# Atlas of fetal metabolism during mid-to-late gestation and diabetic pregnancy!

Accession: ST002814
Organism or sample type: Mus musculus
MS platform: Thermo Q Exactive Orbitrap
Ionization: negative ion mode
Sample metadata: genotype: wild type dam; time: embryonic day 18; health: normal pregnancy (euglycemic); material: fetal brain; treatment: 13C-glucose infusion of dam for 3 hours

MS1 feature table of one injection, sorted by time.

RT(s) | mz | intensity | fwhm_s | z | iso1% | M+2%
754 | 663.1114 | 9.8e5 | 20 | 1 | 28 | 9
754 | 419.9853 | 8.2e5 | 20 | 1 | 20 | 5
754 | 216.0496 | 7.5e5 | 20 | 1 | 10 | -
754 | 320.0408 | 4.0e5 | 20 | - | - | -
754 | 110.0228 | 3.3e5 | 20 | 1 | 7 | -
754 | 146.0440 | 2.9e5 | 20 | 1 | 6 | -
754 | 320.0453 | 2.9e5 | 20 | - | - | -
764 | 364.0243 | 2.3e5 | 36 | 1 | 13 | -
771 | 194.9042 | 8.9e5 | 58 | - | - | -
781 | 173.1027 | 4.0e6 | 27 | 1 | 9 | 1
781 | 195.0846 | 4.9e5 | 27 | 1 | 8 | 2
781 | 131.0808 | 2.8e5 | 27 | 1 | 6 | -
784 | 172.9563 | 5.7e5 | 136 | - | - | -
815 | 187.1183 | 2.5e5 | 24 | 1 | 8 | -
836 | 238.8903 | 8.0e5 | 28 | - | - | -
857 | 318.8563 | 5.7e5 | 29 | - | - | -
868 | 94.9790 | 9.8e5 | 14 | - | - | -
878 | 94.9789 | 1.0e6 | 25 | - | - | -
889 | 94.9913 | 2.8e5 | 101 | - | - | -
903 | 166.0526 | 1.1e6 | 312 | - | - | -
903 | 94.9789 | 9.7e5 | 77 | - | - | -
955 | 94.9913 | 4.0e5 | 67 | - | - | -
986 | 94.9913 | 4.4e5 | 31 | - | - | -
1007 | 75.0071 | 2.2e5 | 79 | 1 | 3 | -
1062 | 94.9913 | 4.9e5 | 76 | - | - | -
1072 | 100.9839 | 1.4e6 | 38 | - | - | -
1089 | 100.9839 | 1.3e7 | 20 | - | - | -
1089 | 94.9789 | 9.5e5 | 72 | - | - | -
1093 | 400.8656 | 2.0e6 | 34 | 1 | 5 | 2
1093 | 367.8799 | 8.5e5 | 27 | - | - | -
1093 | 506.8290 | 4.3e5 | 34 | 1 | 6 | 5
1096 | 347.8838 | 8.7e5 | 30 | 1 | 6 | -
1096 | 612.7929 | 6.5e5 | 27 | 1 | 8 | 2
1096 | 440.8579 | 5.5e5 | 34 | 1 | 6 | 10
1096 | 824.7210 | 5.3e5 | 27 | 1 | 11 | 5
1096 | 718.7569 | 3.9e5 | 24 | 1 | 13 | -
1096 | 665.7749 | 2.8e5 | 24 | 1 | 13 | -
1096 | 559.8110 | 2.7e5 | 24 | 1 | 12 | -
1096 | 579.8067 | 2.5e5 | 24 | 1 | 13 | -
1096 | 685.7700 | 2.2e5 | 24 | 1 | 15 | -
1100 | 334.8943 | 1.3e6 | 34 | 1 | 4 | 2
1100 | 312.9126 | 4.9e5 | 34 | 1 | 4 | -
1100 | 930.6849 | 2.9e5 | 24 | 1 | 13 | -
1103 | 100.9839 | 1.3e7 | 28 | 1 | 1 | 1
1103 | 122.9658 | 8.9e6 | 28 | 1 | 1 | 1
1103 | 188.9376 | 5.4e6 | 20 | 1 | 2 | 1
1103 | 166.9556 | 3.6e6 | 28 | 1 | 2 | 1
1103 | 228.9303 | 3.5e6 | 24 | 1 | 2 | 2
1103 | 184.9661 | 3.4e6 | 28 | 1 | 2 | 2
1103 | 140.9763 | 2.8e6 | 28 | 1 | 1 | 1
1103 | 144.9737 | 2.3e6 | 34 | 1 | 2 | 1
1103 | 162.9583 | 2.1e6 | 20 | - | - | -
1103 | 206.9482 | 1.7e6 | 24 | 1 | 3 | 1
1103 | 294.9020 | 1.7e6 | 34 | 1 | 4 | 2
1103 | 171.9586 | 4.3e5 | 24 | - | - | -
1103 | 80.0101 | 3.5e5 | 34 | - | - | -
1103 | 272.9203 | 3.4e5 | 24 | - | - | -
1103 | 96.9865 | 2.0e5 | 28 | - | - | -
1110 | 408.8527 | 2.9e5 | 14 | - | - | -
1110 | 355.8709 | 2.3e5 | 14 | - | - | -
1113 | 416.8396 | 6.3e5 | 14 | - | - | -
1113 | 310.8760 | 5.1e5 | 17 | - | - | -
1113 | 350.8681 | 3.9e5 | 14 | - | - | -
1117 | 244.9043 | 8.2e5 | 17 | - | - | -
1117 | 432.8133 | 3.8e5 | 14 | - | - | -
1117 | 366.8420 | 2.4e5 | 17 | - | - | -
1120 | 116.9578 | 1.3e7 | 14 | - | - | -
1120 | 72.9681 | 2.0e6 | 10 | - | - | -
1120 | 204.9116 | 2.0e6 | 24 | 1 | 2 | 6
1120 | 326.8496 | 3.8e5 | 14 | - | - | -
1120 | 448.7872 | 2.6e5 | 14 | - | - | -
1124 | 118.9559 | 9.3e5 | 14 | - | - | -
1124 | 260.8783 | 6.2e5 | 31 | - | - | -
1127 | 200.9402 | 9.4e5 | 38 | - | - | -
1127 | 156.9502 | 6.0e5 | 38 | - | - | -
1127 | 342.8234 | 3.4e5 | 27 | - | - | -
1131 | 138.9397 | 3.9e6 | 38 | 1 | 1 | 7
1131 | 182.9296 | 2.3e6 | 38 | 1 | 2 | 8
1134 | 220.8856 | 4.0e6 | 30 | 1 | 2 | 13
1134 | 276.8521 | 1.0e6 | 27 | 1 | 4 | 21
1134 | 320.8415 | 7.8e5 | 27 | 1 | 3 | 22
1134 | 358.7974 | 5.8e5 | 27 | 1 | 3 | 26
1134 | 420.7975 | 3.0e5 | 31 | - | - | -
1134 | 282.8861 | 2.8e5 | 30 | - | - | -
1134 | 116.9433 | 2.4e5 | 17 | - | - | -
1137 | 116.9578 | 2.6e7 | 31 | 1 | 1 | 7
1137 | 160.9476 | 9.8e6 | 37 | 1 | 2 | 7
1137 | 198.9035 | 8.0e6 | 31 | 1 | 3 | 15
1137 | 236.8596 | 7.0e6 | 23 | 1 | 3 | 21
1137 | 72.9681 | 6.5e6 | 17 | - | - | -
1137 | 154.9137 | 5.5e6 | 27 | 1 | 1 | 12
1137 | 139.9737 | 2.4e6 | 34 | - | - | -
1137 | 95.9840 | 2.2e6 | 37 | - | - | -
1137 | 336.8156 | 1.5e6 | 23 | 1 | 4 | 28
1137 | 216.9141 | 1.5e6 | 31 | 1 | 2 | 15
1137 | 298.8599 | 1.1e6 | 23 | 1 | 4 | 19
1137 | 260.9042 | 9.0e5 | 31 | 1 | 3 | 15
1137 | 292.8261 | 7.7e5 | 23 | - | - | -
1137 | 254.8702 | 5.2e5 | 23 | - | - | -
1137 | 436.7712 | 5.2e5 | 31 | 1 | 5 | 35
1137 | 74.9662 | 4.9e5 | 31 | - | - | -
1137 | 172.9242 | 4.8e5 | 31 | - | - | -
1137 | 374.7712 | 3.8e5 | 31 | - | - | -
1137 | 398.8154 | 2.8e5 | 23 | - | - | -
1144 | 72.9681 | 5.7e6 | 17 | - | - | -
1151 | 94.9789 | 1.2e6 | 265 | - | - | -
1203 | 94.9913 | 5.5e5 | 27 | - | - | -
1203 | 100.9839 | 5.0e5 | 221 | - | - | -
1203 | 204.9116 | 2.8e5 | 39 | 1 | 2 | 7
1237 | 94.9913 | 6.0e5 | 35 | - | - | -
1255 | 94.9913 | 6.0e5 | 35 | - | - | -
1283 | 94.9913 | 6.1e5 | 45 | - | - | -
1314 | 172.9686 | 2.1e5 | 179 | - | - | -
1337 | 94.9913 | 6.1e5 | 55 | - | - | -
1355 | 90.9697 | 2.0e5 | 196 | - | - | -
1362 | 122.9658 | 2.1e5 | 186 | - | - | -
1372 | 283.2628 | 1.0e6 | 23 | 1 | 19 | 2
1372 | 94.9913 | 4.0e5 | 34 | - | - | -
1372 | 311.1671 | 2.5e5 | 23 | 1 | 19 | 5
1372 | 325.1824 | 2.2e5 | 23 | 1 | 19 | 5
1375 | 116.9268 | 4.7e5 | 30 | - | - | -
1375 | 194.9042 | 3.1e5 | 27 | - | - | -
1378 | 172.9562 | 5.3e5 | 30 | - | - | -
1385 | 135.9433 | 5.9e5 | 17 | - | - | -
1406 | 137.9387 | 3.5e5 | 32 | - | - | -
1431 | 137.9387 | 3.7e5 | 58 | 1 | 3 | 14
1431 | 100.9839 | 2.1e5 | 14 | - | - | -
1435 | 135.9433 | 9.7e5 | 69 | - | - | -
1446 | 100.9839 | 2.1e5 | 29 | - | - | -
1453 | 166.0526 | 2.6e6 | 106 | - | - | -
1486 | 101.0590 | 4.4e5 | 22 | - | - | -
1504 | 100.9839 | 2.2e5 | 39 | - | - | -
1507 | 101.0590 | 4.4e5 | 18 | - | - | -
1532 | 100.9839 | 2.4e5 | 42 | - | - | -
1539 | 101.0590 | 4.3e5 | 49 | - | - | -
1585 | 101.0590 | 4.4e5 | 25 | - | - | -
1616 | 100.9839 | 2.7e5 | 70 | - | - | -
1630 | 101.0590 | 4.3e5 | 42 | - | - | -
1640 | 100.9839 | 2.9e5 | 34 | - | - | -
